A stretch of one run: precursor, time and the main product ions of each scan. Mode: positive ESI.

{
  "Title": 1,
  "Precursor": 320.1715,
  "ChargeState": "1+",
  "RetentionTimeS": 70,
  "mz": [128.9438,159.8967,180.9194,184.9190,186.9079,202.9144,204.8997,220.9340,220.9720,288.8573],
  "intensity": [984,648,295,449,229,381,999,288,225,163]
}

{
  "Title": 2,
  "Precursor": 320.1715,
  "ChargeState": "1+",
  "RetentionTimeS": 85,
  "mz": [114.9694,115.9756,116.9156,125.0212,125.0567,142.9863,161.9778,202.9046,208.8940,220.9178],
  "intensity": [183,336,186,276,497,279,434,999,263,566]
}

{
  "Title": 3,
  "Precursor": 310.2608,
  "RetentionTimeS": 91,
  "mz": [108.0853,110.0552,112.1090,124.0732,139.0894,141.0930,150.9146,170.9842,181.1280,209.8646],
  "intensity": [140,557,999,366,246,109,151,220,156,66]
}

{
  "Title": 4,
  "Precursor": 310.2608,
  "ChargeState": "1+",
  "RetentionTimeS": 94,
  "mz": [100.9113,106.9664,108.0832,110.0527,116.9917,122.0597,125.0721,138.0926,139.0874,155.1166],
  "intensity": [293,425,389,336,317,999,280,543,839,521]
}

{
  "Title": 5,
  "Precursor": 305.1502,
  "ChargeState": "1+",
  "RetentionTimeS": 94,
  "mz": [100.9297,114.0939,121.0857,125.9838,151.0235,157.0297,181.0222,183.0463,184.9002,226.9184],
  "intensity": [498,671,614,918,999,949,601,890,493,666]
}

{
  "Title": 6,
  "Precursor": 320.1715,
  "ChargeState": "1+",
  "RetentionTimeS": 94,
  "mz": [110.0637,130.8965,134.9057,139.1001,151.0535,164.8718,171.8604,202.9117,208.0543,220.9184],
  "intensity": [317,343,659,728,603,819,672,999,442,622]
}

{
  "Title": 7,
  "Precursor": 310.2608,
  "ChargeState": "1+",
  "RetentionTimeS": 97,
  "mz": [110.0628,110.0984,112.0770,112.1107,122.0563,124.0777,135.1038,139.0866,167.1184,184.8909],
  "intensity": [609,503,279,216,386,376,208,999,201,312]
}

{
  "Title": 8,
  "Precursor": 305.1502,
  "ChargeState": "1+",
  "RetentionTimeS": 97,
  "mz": [111.0966,128.8792,136.0812,139.9134,143.0020,145.0288,155.0091,157.0242,185.0436,198.9310],
  "intensity": [514,517,503,594,719,796,646,999,800,488]
}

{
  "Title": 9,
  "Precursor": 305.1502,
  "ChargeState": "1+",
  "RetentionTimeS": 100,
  "mz": [114.9832,116.9908,128.0003,128.9903,131.0017,143.0136,154.0011,156.0200,157.0195,183.0419],
  "intensity": [442,401,465,948,999,427,401,482,470,519]
}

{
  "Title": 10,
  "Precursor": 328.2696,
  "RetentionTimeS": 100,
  "mz": [106.0597,110.0682,112.1103,115.9653,124.0725,124.8835,137.0732,139.0840,149.0583,172.8616],
  "intensity": [192,187,481,247,155,197,184,999,227,156]
}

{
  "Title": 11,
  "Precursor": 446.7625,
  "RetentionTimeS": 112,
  "mz": [174.8939,212.8507,213.8308,214.8505,234.8350,252.8003],
  "intensity": [55,999,24,165,123,37]
}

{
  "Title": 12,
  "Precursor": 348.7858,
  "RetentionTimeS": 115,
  "mz": [101.9929,106.9362,151.0706,174.9544,212.8507,214.8443,215.1141,222.0799,285.7983,345.2621],
  "intensity": [80,111,87,174,999,388,102,119,105,94]
}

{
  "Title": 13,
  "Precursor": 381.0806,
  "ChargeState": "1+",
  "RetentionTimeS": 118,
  "mz": [212.8465,214.0159,214.1373,214.2375,214.8410,238.9911,272.8572,314.0470,314.3317,346.9311],
  "intensity": [999,61,75,85,170,52,51,52,56,63]
}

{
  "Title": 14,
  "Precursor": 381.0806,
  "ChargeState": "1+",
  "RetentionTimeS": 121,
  "mz": [120.1239,127.9178,128.0817,179.9184,212.8522,212.9367,214.8440,248.8971,292.6935,354.0145],
  "intensity": [54,51,65,52,999,117,178,52,49,84]
}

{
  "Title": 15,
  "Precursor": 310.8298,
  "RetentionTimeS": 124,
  "mz": [170.9651,174.9851,187.2383,192.0737,201.0451,209.9152,212.8464,267.9406,290.2990,300.1990],
  "intensity": [261,338,260,291,292,360,999,264,290,275]
}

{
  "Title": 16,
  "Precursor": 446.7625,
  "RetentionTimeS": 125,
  "mz": [156.8825,174.8935,182.0941,212.8509,214.8485,234.8407,250.8071],
  "intensity": [40,177,24,999,210,27,32]
}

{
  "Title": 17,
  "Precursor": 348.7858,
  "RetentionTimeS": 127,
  "mz": [148.9742,193.9258,212.8561,213.8244,214.8439,242.2588,249.7920,263.7522,264.9923,333.1912],
  "intensity": [88,87,999,139,234,97,87,88,133,140]
}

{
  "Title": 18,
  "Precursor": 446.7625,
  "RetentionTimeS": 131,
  "mz": [133.0611,174.8978,176.9025,212.8521,212.9399,214.8524],
  "intensity": [27,154,47,999,22,267]
}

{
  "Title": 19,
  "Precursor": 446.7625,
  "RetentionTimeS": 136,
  "mz": [156.8814,174.8961,176.8947,212.8524,213.1873,214.8492],
  "intensity": [25,197,27,999,25,470]
}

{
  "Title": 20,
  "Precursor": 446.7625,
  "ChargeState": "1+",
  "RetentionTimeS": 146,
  "mz": [113.0798,113.1057,174.8907,211.1040,212.8513,213.2366,214.8431,215.8294,216.8500,217.2591],
  "intensity": [50,104,164,36,999,68,565,38,45,43]
}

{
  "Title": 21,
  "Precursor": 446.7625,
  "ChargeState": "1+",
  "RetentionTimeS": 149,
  "mz": [131.0688,137.9655,185.0409,208.1327,212.8478,214.8467,215.8499,249.8811,251.0789,269.9892],
  "intensity": [81,55,71,52,999,280,104,59,61,149]
}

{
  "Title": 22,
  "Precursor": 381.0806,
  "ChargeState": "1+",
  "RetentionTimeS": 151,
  "mz": [110.0701,112.1129,123.0591,136.0625,140.9454,140.9794,155.0816,220.9266,232.8621,282.8868],
  "intensity": [208,999,256,367,411,156,194,282,267,167]
}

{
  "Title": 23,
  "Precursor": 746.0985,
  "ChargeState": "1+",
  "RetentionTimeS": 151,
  "mz": [108.0445,136.0612,150.0555,178.0880,276.0639,302.0429,303.0435,320.0516,400.0191,428.0331],
  "intensity": [167,495,393,122,148,999,192,376,85,85]
}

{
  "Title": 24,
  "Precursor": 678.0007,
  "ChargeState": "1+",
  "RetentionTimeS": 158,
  "mz": [136.0587,212.8486,216.9068,232.9548,312.0531,330.0561,330.9407,331.9515,350.0068,547.6274],
  "intensity": [740,955,704,367,408,999,673,363,644,316]
}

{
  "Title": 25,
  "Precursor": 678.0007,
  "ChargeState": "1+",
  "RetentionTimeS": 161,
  "mz": [136.0579,212.8538,216.9109,312.0458,312.9197,330.0598,330.7751,330.9429,349.9935,368.0126],
  "intensity": [560,609,605,501,565,669,420,999,740,350]
}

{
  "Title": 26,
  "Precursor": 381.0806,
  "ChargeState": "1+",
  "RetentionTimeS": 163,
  "mz": [100.0883,112.1115,114.1279,136.0623,155.0811,196.8660,202.9095,207.1470,220.9162,288.9373],
  "intensity": [174,377,244,474,331,175,733,357,999,282]
}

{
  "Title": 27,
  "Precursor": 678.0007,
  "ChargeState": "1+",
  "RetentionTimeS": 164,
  "mz": [134.9820,216.9155,312.0439,312.9372,313.0463,330.0595,330.9354,350.0069,368.0076,622.8780],
  "intensity": [248,272,476,305,396,999,877,891,391,253]
}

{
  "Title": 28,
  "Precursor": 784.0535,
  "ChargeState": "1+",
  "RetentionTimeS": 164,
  "mz": [178.0874,302.0430,312.0408,312.9254,320.0559,330.0590,330.9398,340.0020,350.0041,368.0160],
  "intensity": [937,594,636,511,556,460,999,924,677,413]
}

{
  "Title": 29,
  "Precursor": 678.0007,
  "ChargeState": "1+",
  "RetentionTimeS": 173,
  "mz": [134.9819,169.0937,216.9045,312.0500,312.9223,330.0612,330.9312,350.0016,368.0093,410.8879],
  "intensity": [458,349,631,999,349,975,334,633,282,393]
}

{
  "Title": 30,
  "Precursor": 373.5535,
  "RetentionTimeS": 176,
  "mz": [108.0445,109.0845,118.0647,119.0348,136.0618,136.9290,137.0617,148.0542,220.9219,302.0310],
  "intensity": [344,28,35,109,999,67,28,43,66,30]
}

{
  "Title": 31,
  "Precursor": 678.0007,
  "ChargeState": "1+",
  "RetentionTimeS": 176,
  "mz": [136.0737,174.0160,216.9107,218.9109,232.0773,312.0402,330.0629,330.9349,368.0244,370.0228],
  "intensity": [284,189,477,210,155,583,816,999,277,324]
}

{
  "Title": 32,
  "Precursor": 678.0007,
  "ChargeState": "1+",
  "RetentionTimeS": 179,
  "mz": [216.9046,228.9020,312.0446,330.0632,330.9362,331.0694,332.9323,350.0085,410.9065,507.9966],
  "intensity": [336,382,917,490,999,496,454,906,682,457]
}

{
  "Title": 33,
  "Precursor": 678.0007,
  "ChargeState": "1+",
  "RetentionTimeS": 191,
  "mz": [136.0614,214.9546,216.9089,216.9435,294.9154,312.9187,330.0586,330.9363,411.9093,451.9957],
  "intensity": [383,312,368,271,231,523,260,999,229,234]
}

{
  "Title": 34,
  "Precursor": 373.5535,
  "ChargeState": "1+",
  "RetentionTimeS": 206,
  "mz": [108.0451,109.0480,119.0354,125.0678,136.0618,136.9336,137.0651,138.0511,222.0771,320.0560],
  "intensity": [314,85,70,32,999,53,133,32,49,32]
}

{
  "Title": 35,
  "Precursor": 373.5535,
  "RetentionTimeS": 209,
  "mz": [106.0666,108.0454,119.0388,120.0468,121.0506,125.0652,136.0616,136.9309,137.0632,282.8753],
  "intensity": [41,343,103,34,33,42,999,41,166,46]
}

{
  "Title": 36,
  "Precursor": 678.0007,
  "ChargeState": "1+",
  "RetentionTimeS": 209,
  "mz": [136.0587,174.8962,216.1364,312.9293,330.0574,330.9303,424.7148,481.5861,500.2468,543.8388],
  "intensity": [799,324,469,662,616,999,332,563,323,373]
}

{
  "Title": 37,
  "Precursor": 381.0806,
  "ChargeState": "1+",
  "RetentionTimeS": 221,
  "mz": [112.1184,136.0603,150.0470,176.9993,184.8917,200.9102,202.8987,214.8840,272.3097,276.9297],
  "intensity": [195,999,270,190,351,161,254,305,153,319]
}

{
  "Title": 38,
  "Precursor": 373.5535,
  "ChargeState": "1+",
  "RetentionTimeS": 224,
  "mz": [108.0441,109.0508,119.0360,125.0651,136.0627,148.0402,150.0291,162.9054,175.0800,177.0664],
  "intensity": [377,37,105,41,999,43,49,34,41,35]
}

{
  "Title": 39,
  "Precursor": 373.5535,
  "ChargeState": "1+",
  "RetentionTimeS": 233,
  "mz": [108.0454,119.0348,120.0430,122.0567,125.0685,136.0612,137.0642,148.0650,178.0819,302.0375],
  "intensity": [323,96,41,66,39,999,139,49,39,44]
}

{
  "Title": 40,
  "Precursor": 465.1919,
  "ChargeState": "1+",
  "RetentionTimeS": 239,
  "mz": [187.0609,197.1045,208.0844,226.0845,253.0683,281.1086,297.0976,309.1332,310.1519,329.0704],
  "intensity": [485,469,474,528,999,429,659,652,696,430]
}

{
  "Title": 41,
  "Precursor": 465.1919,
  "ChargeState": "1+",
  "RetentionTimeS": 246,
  "mz": [110.9997,159.0917,249.8697,253.0621,281.1058,282.1103,283.1202,309.1246,310.1385,375.1154],
  "intensity": [395,727,381,886,499,499,999,445,870,646]
}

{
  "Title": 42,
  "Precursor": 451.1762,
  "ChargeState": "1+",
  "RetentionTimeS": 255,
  "mz": [124.9936,129.1051,175.0575,223.0904,253.0666,265.0671,281.1025,309.1390,310.1367,313.0677],
  "intensity": [124,134,129,107,196,135,999,420,291,106]
}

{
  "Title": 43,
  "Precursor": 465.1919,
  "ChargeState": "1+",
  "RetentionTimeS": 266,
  "mz": [253.1125,265.0612,277.1017,281.1022,282.1062,283.1169,284.1152,309.1310,310.1406,375.1049],
  "intensity": [219,128,151,999,247,258,118,542,206,153]
}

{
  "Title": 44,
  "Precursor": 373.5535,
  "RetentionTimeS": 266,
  "mz": [103.0506,108.0447,119.0329,123.0522,125.0685,132.0766,136.0623,137.0649,204.0639,280.8800],
  "intensity": [32,300,99,65,30,55,999,116,68,30]
}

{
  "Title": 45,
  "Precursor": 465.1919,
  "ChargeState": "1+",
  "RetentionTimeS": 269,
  "mz": [266.0812,281.1045,282.1056,283.1201,298.1092,309.1318,310.1382,311.1455,359.1431,390.1126],
  "intensity": [128,999,290,123,175,423,430,182,115,172]
}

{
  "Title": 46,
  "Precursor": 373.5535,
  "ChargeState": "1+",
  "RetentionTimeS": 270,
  "mz": [108.0449,109.0278,118.0648,119.0354,120.0406,136.0609,137.0622,150.0487,178.0717,204.0735],
  "intensity": [538,50,64,155,80,999,118,63,89,56]
}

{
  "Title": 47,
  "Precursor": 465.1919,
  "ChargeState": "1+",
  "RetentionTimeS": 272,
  "mz": [253.0991,281.1053,282.1088,283.1198,284.1224,297.0932,309.1335,310.1387,311.1367,390.1166],
  "intensity": [228,999,503,207,227,257,920,663,348,233]
}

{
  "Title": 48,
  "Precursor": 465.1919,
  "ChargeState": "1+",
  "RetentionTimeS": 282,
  "mz": [104.0492,155.0352,171.1184,195.0679,267.1221,281.1135,295.1275,298.8972,299.7586,309.1387],
  "intensity": [470,401,677,441,999,450,455,682,469,615]
}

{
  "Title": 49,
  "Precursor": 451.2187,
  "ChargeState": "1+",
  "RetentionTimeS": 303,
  "mz": [120.0816,123.0475,143.1160,227.1712,232.8694,258.8431,287.8011,326.8727,332.8226,416.8461],
  "intensity": [999,98,103,53,108,112,82,50,59,48]
}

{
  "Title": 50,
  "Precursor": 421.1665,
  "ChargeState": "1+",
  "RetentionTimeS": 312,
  "mz": [124.0879,178.0736,240.0638,241.1075,256.0968,265.0891,269.1039,270.1091,283.1195,285.0958],
  "intensity": [97,85,146,261,114,98,999,180,77,122]
}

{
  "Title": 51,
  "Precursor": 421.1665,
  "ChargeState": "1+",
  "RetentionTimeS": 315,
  "mz": [136.0619,136.0807,213.0738,240.0604,241.1058,269.1041,270.1070,271.1154,285.0993,318.8793],
  "intensity": [130,96,87,122,202,999,146,134,266,81]
}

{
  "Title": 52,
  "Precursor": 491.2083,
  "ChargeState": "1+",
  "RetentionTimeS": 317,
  "mz": [100.0986,253.1123,255.0829,281.1057,283.1209,295.1139,297.1000,310.1409,311.1408,473.1982],
  "intensity": [999,271,181,240,242,160,226,356,224,434]
}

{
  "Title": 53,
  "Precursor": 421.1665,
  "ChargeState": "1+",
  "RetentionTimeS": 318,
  "mz": [109.0750,157.0667,212.0616,240.0655,241.0908,269.1021,270.1034,285.0907,297.1340,299.1471],
  "intensity": [163,153,150,210,170,999,431,184,146,111]
}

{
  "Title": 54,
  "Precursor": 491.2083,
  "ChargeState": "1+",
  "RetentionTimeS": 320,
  "mz": [100.0991,281.0996,282.0950,283.1189,297.0944,310.1451,349.0879,375.1042,473.1999,474.2034],
  "intensity": [999,344,200,211,313,774,232,229,414,217]
}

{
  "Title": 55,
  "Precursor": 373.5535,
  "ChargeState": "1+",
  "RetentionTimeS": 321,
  "mz": [103.0506,108.0425,109.0470,120.0427,136.0630,137.0623,138.9264,148.0574,260.8930,284.0311],
  "intensity": [71,580,112,47,999,149,55,116,69,64]
}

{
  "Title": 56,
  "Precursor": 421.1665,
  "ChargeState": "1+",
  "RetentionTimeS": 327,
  "mz": [130.0715,160.0820,242.1092,256.9501,263.8958,269.1037,270.1114,271.1230,279.1265,286.7906],
  "intensity": [263,321,194,261,208,999,537,178,336,183]
}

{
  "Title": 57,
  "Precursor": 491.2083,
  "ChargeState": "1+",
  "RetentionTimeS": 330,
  "mz": [100.0956,162.0688,220.9137,240.1003,281.0944,284.1226,297.0972,392.8214,473.1933,474.2014],
  "intensity": [695,999,315,394,615,398,305,238,667,698]
}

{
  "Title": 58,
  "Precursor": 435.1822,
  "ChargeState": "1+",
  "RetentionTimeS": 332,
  "mz": [240.0637,241.1046,269.1044,270.1050,271.1190,285.0979,297.1325,298.1395,317.0676,318.0810],
  "intensity": [232,114,999,318,124,90,164,150,192,77]
}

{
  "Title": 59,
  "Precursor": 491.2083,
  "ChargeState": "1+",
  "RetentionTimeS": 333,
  "mz": [129.0930,137.0275,163.0770,255.0792,265.0602,281.1102,283.1162,292.8405,295.1242,297.1305],
  "intensity": [638,512,612,455,652,494,999,394,383,392]
}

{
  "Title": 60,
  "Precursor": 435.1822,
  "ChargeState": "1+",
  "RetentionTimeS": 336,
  "mz": [171.0550,240.0670,241.1056,253.1105,269.1036,270.1060,271.1142,285.0977,297.1308,298.1380],
  "intensity": [55,122,99,66,999,230,55,128,118,111]
}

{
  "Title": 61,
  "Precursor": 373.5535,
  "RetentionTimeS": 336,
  "mz": [103.0559,108.0438,109.0472,111.0304,119.0345,136.0616,137.0623,148.0319,148.0742,240.0865],
  "intensity": [77,337,77,51,101,999,182,46,47,66]
}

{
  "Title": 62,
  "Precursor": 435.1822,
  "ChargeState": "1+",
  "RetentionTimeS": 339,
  "mz": [152.0838,240.0681,241.1090,242.0970,269.1032,270.1074,285.0977,297.1302,298.1452,318.0796],
  "intensity": [81,169,180,77,999,229,207,103,150,75]
}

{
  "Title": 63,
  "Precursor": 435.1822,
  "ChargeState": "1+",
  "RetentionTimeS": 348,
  "mz": [240.0662,241.0980,268.0975,269.1064,270.1141,285.1025,298.1420,318.0738,319.0520,346.1247],
  "intensity": [321,276,90,999,88,188,270,117,96,95]
}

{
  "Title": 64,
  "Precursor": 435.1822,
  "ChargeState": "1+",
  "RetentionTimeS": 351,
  "mz": [109.0313,228.0532,241.1168,269.1010,270.1057,271.1123,271.8624,285.0978,304.7954,317.0591],
  "intensity": [166,107,109,999,324,126,117,195,118,95]
}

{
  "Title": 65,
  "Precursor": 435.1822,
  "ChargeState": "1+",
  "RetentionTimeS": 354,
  "mz": [110.0644,142.0526,152.0782,171.0348,241.1014,255.1157,269.1025,285.0977,332.7773,397.1757],
  "intensity": [310,203,328,184,191,213,999,549,204,259]
}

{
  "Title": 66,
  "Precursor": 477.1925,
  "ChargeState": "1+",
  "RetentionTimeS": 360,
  "mz": [203.1654,240.8404,281.1017,282.1032,292.1030,298.9330,309.1279,310.1362,375.1116,420.1486],
  "intensity": [198,154,999,427,148,175,197,280,142,132]
}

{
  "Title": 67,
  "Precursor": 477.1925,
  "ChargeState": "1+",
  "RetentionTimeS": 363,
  "mz": [253.0634,265.0796,266.0730,272.1275,281.1053,282.1032,294.1113,310.1387,375.0990,459.1861],
  "intensity": [143,392,245,156,999,155,175,237,200,184]
}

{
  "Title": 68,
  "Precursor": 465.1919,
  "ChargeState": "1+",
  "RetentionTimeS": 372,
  "mz": [198.1039,217.1072,224.0587,253.0973,281.0992,282.1032,283.1254,309.1328,311.1456,324.1381],
  "intensity": [509,274,268,569,999,527,698,429,314,290]
}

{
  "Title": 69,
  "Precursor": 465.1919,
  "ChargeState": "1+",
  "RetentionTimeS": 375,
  "mz": [128.0435,198.8926,281.1085,283.1203,287.8011,297.0499,305.8097,309.1466,311.1466,374.0944],
  "intensity": [715,470,999,261,371,264,330,415,602,349]
}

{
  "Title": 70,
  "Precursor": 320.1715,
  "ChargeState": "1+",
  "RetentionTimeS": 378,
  "mz": [106.9245,125.0548,159.8940,160.8891,166.9082,184.8938,189.0767,202.9061,203.0800,266.1749],
  "intensity": [105,297,80,312,172,97,218,999,93,79]
}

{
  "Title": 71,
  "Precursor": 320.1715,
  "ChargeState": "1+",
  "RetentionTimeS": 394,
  "mz": [101.0596,110.9677,122.9397,125.0601,133.0611,140.9452,150.0488,200.9307,202.9056,220.9126],
  "intensity": [134,229,104,107,163,115,223,194,999,92]
}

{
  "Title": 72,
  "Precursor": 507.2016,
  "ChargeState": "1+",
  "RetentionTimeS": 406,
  "mz": [136.0606,206.0714,215.0907,225.0564,280.0900,281.1086,290.1124,310.1405,402.1202,403.1205],
  "intensity": [564,306,272,438,291,305,346,778,999,440]
}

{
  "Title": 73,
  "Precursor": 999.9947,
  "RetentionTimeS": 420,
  "mz": [186.1379,203.8470,290.2015,299.2726,333.0277,333.2485,588.3690,798.3808,801.7728,883.4553],
  "intensity": [44,35,44,40,999,53,61,209,76,126]
}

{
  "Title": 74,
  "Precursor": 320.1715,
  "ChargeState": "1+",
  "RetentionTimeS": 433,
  "mz": [114.9433,119.0353,142.9443,152.9036,186.9046,197.8544,202.9049,220.9257,224.8651,242.8273],
  "intensity": [270,204,183,284,142,212,999,135,310,315]
}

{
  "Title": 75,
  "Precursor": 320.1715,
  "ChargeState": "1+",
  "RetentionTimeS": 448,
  "mz": [111.0385,118.0764,125.0586,136.0562,152.9181,152.9911,186.9108,202.9169,204.9173,241.0441],
  "intensity": [119,522,926,378,219,127,340,999,415,73]
}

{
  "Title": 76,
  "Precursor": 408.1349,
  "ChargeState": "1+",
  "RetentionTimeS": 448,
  "mz": [107.0574,210.0694,238.0929,240.0653,253.1024,254.0957,267.0863,280.0687,281.1074,297.0966],
  "intensity": [854,697,730,730,846,580,999,942,883,689]
}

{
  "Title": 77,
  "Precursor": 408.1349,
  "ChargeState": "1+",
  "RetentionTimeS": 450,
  "mz": [120.0429,136.0531,149.0266,232.8716,253.1087,267.0961,281.1145,282.1134,297.0938,334.0575],
  "intensity": [377,999,411,364,595,566,801,626,426,338]
}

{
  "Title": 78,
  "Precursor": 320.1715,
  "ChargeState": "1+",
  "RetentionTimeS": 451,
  "mz": [100.0445,122.9488,125.0633,136.9295,140.9978,153.9102,182.9124,186.9068,202.9069,232.8698],
  "intensity": [306,445,460,247,438,323,230,301,999,303]
}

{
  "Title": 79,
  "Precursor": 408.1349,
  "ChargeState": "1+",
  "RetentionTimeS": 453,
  "mz": [136.0488,253.0950,279.0615,280.0936,281.1001,282.1011,297.0998,334.0598,344.0446,362.0923],
  "intensity": [391,391,165,288,999,408,422,205,224,167]
}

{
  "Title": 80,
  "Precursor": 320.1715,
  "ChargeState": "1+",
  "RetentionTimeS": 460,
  "mz": [100.0476,109.0267,136.9295,152.9000,158.9967,172.8852,172.9299,200.8900,202.9088,220.9198],
  "intensity": [595,298,266,140,554,125,169,132,999,278]
}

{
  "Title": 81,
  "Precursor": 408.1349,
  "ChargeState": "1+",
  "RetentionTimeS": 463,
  "mz": [103.0422,136.0541,164.0695,205.9258,214.8590,238.1007,281.1042,283.1100,297.0967,390.1265],
  "intensity": [458,999,338,360,391,666,474,339,380,332]
}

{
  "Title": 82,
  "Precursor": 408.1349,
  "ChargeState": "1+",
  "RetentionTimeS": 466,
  "mz": [136.0653,148.0490,232.8654,250.1379,253.1049,264.8648,266.0664,274.8361,281.0957,297.1054],
  "intensity": [494,291,428,427,320,411,499,292,999,616]
}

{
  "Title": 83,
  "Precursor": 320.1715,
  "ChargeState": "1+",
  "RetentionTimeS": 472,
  "mz": [100.0467,101.0520,108.9963,115.0596,156.9549,158.9171,163.9086,183.9071,184.8926,202.9072],
  "intensity": [513,449,179,109,346,166,295,174,166,999]
}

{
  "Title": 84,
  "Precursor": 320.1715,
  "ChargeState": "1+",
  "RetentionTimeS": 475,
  "mz": [100.0489,118.9195,156.8802,160.9030,184.8934,187.0337,202.9122,216.9302,220.9182,222.0770],
  "intensity": [171,139,210,206,196,115,999,156,166,199]
}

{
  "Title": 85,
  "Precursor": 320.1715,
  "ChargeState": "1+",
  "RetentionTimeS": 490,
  "mz": [110.9471,112.1088,112.9923,120.0528,128.9472,183.9117,197.8554,202.9072,256.8152,308.8035],
  "intensity": [343,324,339,241,389,205,210,999,325,276]
}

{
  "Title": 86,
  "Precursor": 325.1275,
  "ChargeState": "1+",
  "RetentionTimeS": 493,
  "mz": [127.8801,132.9162,160.1124,170.9162,185.9084,188.8752,202.9058,204.8799,204.9156,310.3492],
  "intensity": [178,397,312,185,84,310,999,392,378,100]
}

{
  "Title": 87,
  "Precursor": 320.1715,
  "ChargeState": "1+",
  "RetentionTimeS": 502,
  "mz": [100.0474,125.0676,154.9653,160.9589,184.8956,202.8398,202.9120,203.0035,203.9097,256.8257],
  "intensity": [181,224,130,298,300,126,999,110,147,116]
}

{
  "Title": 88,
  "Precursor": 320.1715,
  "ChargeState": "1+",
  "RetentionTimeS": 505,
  "mz": [120.9506,124.9321,127.9808,136.9165,140.9643,154.9679,184.9162,202.9044,214.8466,220.9156],
  "intensity": [187,188,166,269,174,516,338,999,257,427]
}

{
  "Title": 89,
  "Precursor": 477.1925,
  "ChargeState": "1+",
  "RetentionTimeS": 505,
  "mz": [164.0816,186.0543,225.1013,265.0699,280.0990,281.1071,282.1033,309.1360,375.1066,459.1762],
  "intensity": [239,159,174,166,390,999,625,305,163,286]
}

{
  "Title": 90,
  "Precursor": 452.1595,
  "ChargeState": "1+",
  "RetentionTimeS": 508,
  "mz": [118.0645,120.0456,198.8898,236.0762,253.0665,265.0967,281.0947,282.1060,309.1366,311.1375],
  "intensity": [399,518,382,370,374,371,881,627,999,557]
}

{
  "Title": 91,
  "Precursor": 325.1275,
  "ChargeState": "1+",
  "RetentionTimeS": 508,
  "mz": [148.9024,153.9005,161.0589,172.8628,184.9837,202.9085,203.0849,203.9662,220.9292,232.8700],
  "intensity": [675,215,178,223,197,999,170,156,507,281]
}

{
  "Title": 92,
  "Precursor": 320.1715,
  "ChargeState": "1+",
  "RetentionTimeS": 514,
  "mz": [122.9513,125.0585,140.9098,144.9618,152.8969,171.0257,171.0600,202.9069,214.8601,220.9106],
  "intensity": [368,387,329,306,286,735,666,999,382,572]
}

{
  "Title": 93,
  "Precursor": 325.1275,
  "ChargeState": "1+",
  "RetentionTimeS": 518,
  "mz": [100.9794,105.0747,120.9894,121.0600,160.9583,184.8936,202.9102,220.9130,264.8934,267.1619],
  "intensity": [58,53,118,262,63,122,999,111,51,40]
}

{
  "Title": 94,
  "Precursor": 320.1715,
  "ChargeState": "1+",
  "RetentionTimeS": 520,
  "mz": [121.0648,135.1125,140.9285,140.9739,141.8817,155.0692,184.9021,202.9066,233.8604,291.1875],
  "intensity": [181,88,122,86,109,118,153,999,43,30]
}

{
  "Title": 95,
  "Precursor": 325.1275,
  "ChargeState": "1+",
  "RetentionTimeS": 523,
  "mz": [107.8998,134.9460,135.0463,136.9281,141.9549,150.9633,160.8939,168.9059,202.9066,220.9187],
  "intensity": [445,430,250,527,599,280,594,446,999,400]
}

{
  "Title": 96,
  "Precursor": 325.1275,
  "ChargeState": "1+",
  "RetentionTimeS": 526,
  "mz": [105.0696,144.9144,160.9532,194.9676,202.8987,220.8768,220.9187,221.1052,227.9012,252.9615],
  "intensity": [501,107,102,611,999,182,313,122,75,67]
}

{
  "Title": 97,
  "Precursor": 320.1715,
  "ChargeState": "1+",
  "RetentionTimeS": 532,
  "mz": [100.0470,101.0450,122.9433,150.9058,175.9224,184.8950,198.9220,202.9062,220.9228,260.8648],
  "intensity": [479,309,402,161,149,455,141,999,390,264]
}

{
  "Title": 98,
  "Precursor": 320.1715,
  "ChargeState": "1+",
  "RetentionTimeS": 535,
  "mz": [100.0459,100.0696,102.9210,116.9751,184.9027,202.9096,204.8202,218.9837,220.9202,228.1336],
  "intensity": [277,347,460,288,133,999,155,125,155,626]
}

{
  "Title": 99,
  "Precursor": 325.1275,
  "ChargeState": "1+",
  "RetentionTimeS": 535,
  "mz": [123.0701,163.0332,167.9026,176.8868,186.9111,202.9039,204.9012,214.8539,220.7936,220.9211],
  "intensity": [384,428,232,555,502,999,256,608,367,608]
}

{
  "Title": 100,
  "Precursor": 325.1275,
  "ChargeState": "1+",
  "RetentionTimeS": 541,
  "mz": [114.9425,145.0005,154.9790,158.0060,164.8705,202.9049,205.9049,212.8909,220.9097,262.8731],
  "intensity": [230,327,188,203,484,999,409,349,500,129]
}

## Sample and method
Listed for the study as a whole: mouse, rat, dog, Homo sapiens
MS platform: 6530 QTOF
Material: liver microsomes
Time: 4 hours
Study: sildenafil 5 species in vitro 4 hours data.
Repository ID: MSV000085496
